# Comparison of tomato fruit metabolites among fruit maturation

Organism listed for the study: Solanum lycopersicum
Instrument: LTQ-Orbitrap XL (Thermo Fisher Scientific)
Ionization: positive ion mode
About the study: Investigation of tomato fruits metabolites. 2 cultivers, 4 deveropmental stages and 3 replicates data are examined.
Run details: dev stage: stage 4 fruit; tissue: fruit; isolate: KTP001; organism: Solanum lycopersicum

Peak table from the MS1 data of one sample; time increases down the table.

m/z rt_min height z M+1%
239.139 4.60 7.9e4 - -
127.112 4.60 5.8e4 - -
304.103 4.60 4.5e4 - -
237.160 4.60 4.3e4 - -
384.059 4.63 1.1e5 1 17
230.033 4.63 7.4e4 - -
327.011 4.63 7.1e4 - -
132.004 4.63 3.9e4 - -
318.155 4.66 1.2e5 1 15
199.148 4.66 5.6e4 - -
172.061 4.66 4.7e4 - -
302.106 4.66 4.3e4 - -
578.355 4.75 4.1e4 - -
248.149 4.78 1.6e5 - -
262.129 4.81 5.7e4 - -
235.185 4.81 3.8e4 - -
578.292 4.84 4.2e4 - -
153.091 4.84 3.9e4 - -
135.102 4.87 1.4e5 - -
204.123 4.87 4.7e4 - -
171.149 4.90 3.1e5 - -
631.198 4.90 9.7e4 1 21
342.176 4.90 4.3e4 - -
469.145 4.90 4.0e4 - -
326.992 4.99 5.7e4 - -
190.053 5.02 7.9e4 - -
218.048 5.02 5.4e4 - -
236.059 5.05 2.1e5 1 12
204.087 5.05 1.5e5 1 12
578.126 5.05 4.9e4 - -
181.053 5.05 4.8e4 - -
360.132 5.08 8.5e4 1 15
327.005 5.08 6.0e4 - -
186.076 5.08 4.6e4 - -
158.081 5.08 4.6e4 - -
578.331 5.11 4.4e4 - -
343.106 5.11 4.2e4 - -
578.221 5.11 3.9e4 - -
177.034 5.13 5.9e4 - -
318.191 5.13 4.0e4 - -
332.134 5.16 1.2e5 1 14
279.159 5.16 3.8e4 - -
176.107 5.19 2.5e5 1 13
199.146 5.19 6.7e4 - -
326.998 5.19 6.6e4 - -
199.181 5.19 6.0e4 - -
139.075 5.19 4.1e4 - -
332.207 5.19 3.6e4 - -
578.074 5.19 3.6e4 - -
102.055 5.21 2.8e5 - -
141.959 5.21 1.4e5 - -
235.184 5.24 4.1e4 - -
412.121 5.27 5.7e4 - -
578.463 5.27 3.8e4 - -
325.092 5.27 3.7e4 - -
125.096 5.29 5.4e4 - -
578.298 5.29 3.5e4 - -
281.159 5.35 3.7e4 - -
578.475 5.35 3.7e4 - -
143.107 5.37 9.3e4 - -
115.075 5.37 5.4e4 - -
119.107 5.37 5.1e4 - -
312.165 5.37 4.1e4 - -
304.139 5.40 5.3e4 - -
261.144 5.43 1.0e5 - -
269.102 5.43 7.8e4 - -
163.039 5.43 4.0e4 - -
578.496 5.43 3.8e4 - -
312.130 5.46 1.3e5 1 12
199.150 5.46 7.1e4 - -
327.007 5.46 6.4e4 - -
578.350 5.46 5.0e4 - -
107.049 5.49 6.7e4 - -
578.244 5.49 4.5e4 - -
283.165 5.51 5.0e4 - -
370.171 5.51 4.8e4 - -
235.184 5.51 4.7e4 - -
199.148 5.60 6.6e4 - -
206.094 5.62 9.6e4 - -
298.176 5.62 8.1e4 1 21
578.146 5.62 3.5e4 - -
384.115 5.64 1.4e5 1 18
288.090 5.64 6.4e4 - -
205.100 5.66 3.0e5 - -
205.093 5.66 2.1e5 - -
188.083 5.66 3.5e4 - -
445.104 5.68 4.1e4 - -
205.114 5.68 3.8e4 - -
188.055 5.68 3.6e4 - -
190.077 5.70 1.3e5 - -
205.108 5.70 8.3e4 - -
205.085 5.70 8.0e4 - -
189.070 5.70 5.0e4 - -
578.181 5.70 4.3e4 - -
205.120 5.72 3.7e4 - -
205.102 5.74 2.2e5 1 11
159.092 5.74 1.1e5 - -
199.150 5.74 8.1e4 - -
578.206 5.74 5.0e4 - -
578.052 5.74 3.9e4 - -
145.050 5.76 3.3e5 - -
205.093 5.76 2.6e5 - -
205.104 5.76 2.2e5 1 11
205.091 5.76 1.9e5 - -
144.081 5.76 9.4e4 - -
190.048 5.76 4.9e4 - -
130.065 5.76 3.7e4 - -
578.272 5.76 3.7e4 - -
206.094 5.78 1.4e5 1 13
189.068 5.78 6.3e4 - -
561.211 5.78 6.2e4 - -
118.065 5.78 4.5e4 - -
190.040 5.78 4.1e4 - -
578.333 5.78 4.0e4 - -
199.152 5.80 8.7e4 - -
578.227 5.80 7.6e4 - -
578.214 5.80 4.8e4 - -
578.117 5.80 4.1e4 - -
326.984 5.82 5.7e4 - -
289.049 5.82 5.1e4 - -
190.038 5.82 4.0e4 - -
463.106 5.82 3.5e4 - -
132.081 5.84 5.8e4 - -
775.213 5.84 5.0e4 1 37
205.083 5.84 4.9e4 - -
190.054 5.84 4.9e4 - -
250.131 5.88 5.0e4 - -
305.022 5.88 4.3e4 - -
188.082 5.88 4.1e4 - -
326.999 5.90 7.6e4 - -
199.155 5.90 6.1e4 - -
326.994 5.92 8.2e4 - -
578.259 5.92 4.1e4 - -
578.009 5.92 4.0e4 - -
578.195 5.92 3.8e4 - -
146.054 5.94 5.4e4 - -
190.123 5.98 5.6e4 - -
304.103 6.01 4.8e4 - -
261.144 6.03 9.9e4 1 18
578.363 6.03 3.5e4 - -
183.065 6.05 4.1e4 - -
384.059 6.07 1.6e5 1 14
230.033 6.07 1.1e5 - -
234.112 6.07 8.3e4 - -
327.005 6.07 6.0e4 - -
172.060 6.10 5.8e4 - -
312.165 6.10 3.9e4 - -
416.213 6.12 5.7e4 - -
180.102 6.17 4.1e4 - -
578.409 6.17 3.5e4 - -
199.154 6.19 7.1e4 - -
126.055 6.19 5.1e4 - -
234.112 6.22 1.7e5 1 14
326.990 6.22 6.8e4 - -
252.136 6.22 5.4e4 - -
578.530 6.22 3.6e4 - -
578.181 6.24 4.4e4 - -
265.122 6.24 4.1e4 - -
578.133 6.24 3.6e4 - -
251.146 6.26 6.8e4 - -
578.379 6.26 3.9e4 - -
327.008 6.31 6.0e4 - -
326.145 6.31 3.5e4 - -
240.171 6.33 2.9e5 1 12
165.167 6.36 8.1e4 2 23
363.092 6.36 4.0e4 - -
578.273 6.36 3.5e4 - -
156.654 6.39 1.2e5 2 21
148.141 6.39 8.7e4 - -
329.327 6.39 6.6e4 - -
578.440 6.41 5.5e4 - -
235.184 6.44 4.8e4 - -
145.050 6.50 3.2e5 - -
325.092 6.50 5.2e4 - -
578.561 6.50 4.1e4 - -
578.547 6.50 3.5e4 - -
578.486 6.50 3.5e4 - -
326.997 6.53 6.3e4 - -
578.465 6.53 3.6e4 - -
151.075 6.56 7.0e4 - -
171.149 6.61 3.2e5 - -
388.106 6.61 1.1e5 1 24
355.102 6.66 1.9e5 1 16
163.039 6.66 1.3e5 1 12
482.169 6.71 5.7e4 - -
199.181 6.74 5.7e4 - -
235.177 6.74 5.2e4 - -
458.159 6.76 1.7e5 1 22
422.202 6.76 4.9e4 - -
578.637 6.76 3.8e4 - -
137.060 6.79 5.7e4 - -
144.084 6.79 4.0e4 - -
318.155 6.83 9.5e4 - -
145.050 6.89 3.3e5 - -
127.039 6.89 3.1e5 - -
194.081 6.89 2.3e5 - -
427.207 6.89 3.6e4 - -
327.011 6.91 5.4e4 - -
136.062 6.94 7.9e4 - -
340.160 6.97 4.1e4 - -
578.221 6.97 4.0e4 - -
171.149 7.00 3.4e5 - -
217.155 7.00 1.1e5 - -
110.060 7.00 3.9e4 - -
327.006 7.03 5.0e4 - -
578.376 7.05 4.7e4 - -
304.139 7.08 6.1e4 - -
107.049 7.08 5.9e4 - -
269.102 7.08 5.2e4 - -
325.113 7.08 4.7e4 - -
245.138 7.14 4.9e4 - -
325.092 7.17 2.4e5 1 23
444.208 7.17 1.4e5 1 19
246.170 7.26 4.7e4 - -
139.039 7.29 1.3e5 - -
199.156 7.29 6.4e4 - -
466.192 7.29 4.8e4 - -
251.139 7.29 4.4e4 - -
301.092 7.29 3.9e4 - -
318.118 7.29 3.8e4 - -
292.212 7.29 3.5e4 - -
201.112 7.32 4.5e4 - -
584.219 7.32 3.7e4 - -
488.170 7.34 1.4e5 1 19
326.994 7.34 6.1e4 - -
578.427 7.34 3.7e4 - -
578.384 7.40 3.8e4 - -
332.170 7.46 1.9e5 1 19
123.044 7.46 8.8e4 - -
343.102 7.46 7.5e4 1 20
315.144 7.46 6.3e4 - -
578.494 7.46 4.0e4 - -
217.155 7.49 1.6e5 1 13
219.102 7.49 3.7e4 - -
181.050 7.52 1.2e5 - -
179.070 7.52 4.5e4 - -
338.145 7.52 4.1e4 - -
348.165 7.58 3.5e5 1 17
169.086 7.58 2.2e5 1 11
331.139 7.58 8.7e4 - -
151.075 7.58 3.9e4 - -
631.198 7.61 1.1e5 1 32
199.158 7.64 6.5e4 - -
199.180 7.64 6.1e4 - -
469.145 7.64 5.2e4 - -
234.134 7.64 4.5e4 - -
578.599 7.64 3.8e4 - -
578.521 7.64 3.8e4 - -
326.999 7.69 5.7e4 - -
578.348 7.69 3.9e4 - -
199.159 7.72 7.0e4 - -
351.105 7.72 5.5e4 - -
190.056 7.72 3.8e4 - -
578.435 7.77 5.0e4 - -
184.039 7.77 4.4e4 - -
149.074 7.80 7.9e4 - -
184.097 7.80 6.6e4 - -
107.049 7.80 4.7e4 - -
279.137 7.82 8.1e4 - -
257.081 7.82 6.2e4 - -
383.042 7.82 4.9e4 - -
261.127 7.82 4.7e4 - -
180.066 7.82 4.1e4 - -
233.081 7.85 1.9e5 1 14
293.102 7.85 9.1e4 - -
215.070 7.85 7.6e4 - -
374.181 7.85 6.8e4 - -
367.079 7.85 3.6e4 - -
329.123 7.87 1.4e5 - -
275.091 7.87 1.3e5 1 18
167.070 7.87 1.2e5 - -
326.995 7.87 6.2e4 - -
332.134 7.87 4.3e4 - -
690.260 7.87 3.8e4 - -
190.063 7.87 3.5e4 - -
180.087 7.89 2.7e5 - -
392.155 7.89 6.4e4 - -
149.060 7.89 5.3e4 - -
331.139 7.92 6.9e4 - -
327.005 7.92 6.1e4 - -
346.159 7.92 3.9e4 - -
578.429 7.92 3.7e4 - -
235.144 7.94 3.0e5 1 16
372.213 7.94 2.2e5 1 18
147.044 7.94 1.5e5 1 11
327.107 7.94 1.3e5 - -
345.118 7.94 1.1e5 1 20
153.055 7.94 9.1e4 - -
217.097 7.94 7.1e4 - -
282.155 7.94 6.0e4 - -
315.107 7.94 4.7e4 - -
314.280 7.94 3.8e4 - -
578.476 7.94 3.5e4 - -
183.065 7.97 1.9e5 1 11
249.076 7.97 6.0e4 - -
344.134 7.97 5.4e4 - -
411.060 7.97 3.5e4 - -
145.050 7.99 3.2e5 - -
199.155 7.99 5.8e4 - -
578.566 7.99 5.5e4 - -
706.255 7.99 4.8e4 - -
123.044 7.99 4.6e4 - -
309.097 7.99 4.3e4 - -
235.185 8.05 5.3e4 - -
312.165 8.07 1.1e5 1 17
517.155 8.07 1.1e5 1 17
209.117 8.07 4.4e4 - -
295.139 8.10 1.2e5 - -
191.091 8.10 4.9e4 - -
370.171 8.13 1.1e5 1 14
327.020 8.13 5.9e4 - -
181.050 8.16 2.3e5 - -
360.129 8.16 4.9e4 - -
292.212 8.16 4.0e4 - -
427.055 8.19 5.2e4 - -
257.649 8.22 5.3e4 2 34
531.318 8.25 1.3e5 1 31
285.097 8.25 4.1e4 - -
578.138 8.25 3.6e4 - -
578.281 8.25 3.6e4 - -
163.039 8.27 2.6e5 1 10
187.181 8.27 4.3e4 - -
464.176 8.30 2.5e5 1 18
235.176 8.30 4.0e4 - -
578.374 8.30 3.8e4 - -
343.102 8.33 3.2e5 1 21
199.162 8.33 7.2e4 - -
578.329 8.33 5.1e4 - -
578.316 8.33 3.9e4 - -
190.090 8.33 3.7e4 - -
127.039 8.35 3.0e5 - -
327.015 8.35 6.1e4 - -
110.060 8.35 4.5e4 - -
367.100 8.35 4.3e4 - -
235.133 8.35 3.9e4 - -
399.037 8.35 3.8e4 - -
345.118 8.38 1.8e5 1 13
209.128 8.38 1.1e5 - -
327.006 8.38 6.1e4 - -
183.065 8.40 1.6e5 - -
249.076 8.40 6.6e4 - -
271.096 8.40 5.7e4 - -
271.154 8.40 4.7e4 - -
706.255 8.40 4.0e4 - -
145.050 8.43 2.9e5 - -
342.176 8.43 2.2e5 1 15
163.097 8.43 1.7e5 - -
200.092 8.43 5.7e4 - -
281.150 8.43 4.7e4 - -
794.308 8.43 4.1e4 - -
325.113 8.46 1.9e5 1 19
199.180 8.46 6.1e4 - -
225.112 8.46 4.2e4 - -
455.152 8.46 3.7e4 - -
271.118 8.48 2.2e5 1 15
325.149 8.48 1.7e5 1 19
253.107 8.48 9.6e4 1 18
433.170 8.48 7.7e4 - -
199.097 8.48 6.6e4 - -
117.091 8.48 6.2e4 - -
159.102 8.48 5.3e4 - -
204.123 8.48 5.2e4 - -
283.175 8.48 4.1e4 - -
190.055 8.48 3.8e4 - -
578.049 8.48 3.8e4 - -
253.143 8.48 3.8e4 - -
141.091 8.51 1.0e5 - -
578.205 8.51 3.8e4 - -
281.159 8.54 8.8e4 - -
338.181 8.54 7.3e4 - -
321.154 8.54 3.6e4 - -
578.306 8.56 3.6e4 - -
612.250 8.59 1.2e5 1 34
210.160 8.68 2.5e5 1 13
179.070 8.68 5.2e4 - -
467.189 8.68 3.7e4 - -
145.050 8.70 2.9e5 - -
199.165 8.70 6.7e4 - -
490.265 8.70 4.2e4 - -
147.044 8.73 2.4e5 - -
247.133 8.73 9.6e4 - -
199.167 8.73 6.8e4 - -
578.154 8.73 4.5e4 - -
190.058 8.73 4.0e4 - -
326.989 8.76 7.0e4 - -
335.134 8.76 5.9e4 - -
788.334 8.76 5.3e4 1 43
190.068 8.76 3.7e4 - -
499.126 8.76 3.6e4 - -
577.948 8.79 4.7e4 - -
199.180 8.81 8.1e4 - -
182.081 8.81 6.6e4 - -
344.143 8.81 4.6e4 - -
344.122 8.81 4.2e4 - -
327.107 8.81 4.2e4 - -
180.102 8.81 3.8e4 - -
578.069 8.81 3.8e4 - -
147.044 8.84 3.3e5 1 12
309.097 8.84 1.7e5 1 14
372.165 8.84 6.7e4 - -
